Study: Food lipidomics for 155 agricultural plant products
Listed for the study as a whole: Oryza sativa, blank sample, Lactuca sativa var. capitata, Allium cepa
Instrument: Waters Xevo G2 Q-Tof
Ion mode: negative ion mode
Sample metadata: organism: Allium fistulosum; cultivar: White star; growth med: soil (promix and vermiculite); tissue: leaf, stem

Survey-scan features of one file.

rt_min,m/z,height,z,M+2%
0.36,329.0376,7.5e2,-,-
0.37,109.0427,8.4e2,-,-
0.37,160.8430,5.1e2,-,-
0.37,310.9722,3.8e2,-,-
0.37,134.0314,3.5e2,-,-
0.37,221.8438,7.3e2,-,-
0.37,142.8831,3.5e2,-,-
0.37,219.8465,7.2e2,-,-
0.37,713.2629,2.8e2,-,-
0.37,206.9650,2.8e2,-,-
0.38,162.8398,4.6e2,-,-
0.38,176.8409,6.7e2,-,-
0.38,174.0190,5.4e2,-,-
0.38,262.9298,3.7e2,-,-
0.38,285.0435,3.4e2,-,-
0.38,329.0444,3.1e2,-,-
0.38,117.0202,2.3e2,-,-
0.39,252.9958,3.3e2,-,-
0.39,183.1016,3.2e2,-,-
0.39,329.0262,2.2e2,-,-
0.39,142.8808,3.7e2,-,-
0.40,239.9032,3.0e2,-,-
0.40,341.0450,2.9e2,-,-
0.40,195.9124,2.6e2,-,-
0.41,326.8342,4.2e2,-,-
0.41,116.9636,4.0e2,-,-
0.41,187.9415,3.2e2,-,-
0.41,295.0310,2.6e2,-,-
0.41,142.9986,2.6e2,-,-
0.41,101.9416,1.9e2,-,-
0.41,134.9880,5.6e2,-,-
0.41,323.9935,4.6e2,-,-
0.41,136.9098,3.6e2,-,-
0.41,380.8865,3.1e2,-,-
0.41,162.9804,3.0e2,-,-
0.41,182.8987,2.4e2,-,-
0.41,184.9189,2.2e2,-,-
0.42,360.9808,5.0e2,-,-
0.42,160.9523,3.7e2,-,-
0.42,144.9313,3.3e2,-,-
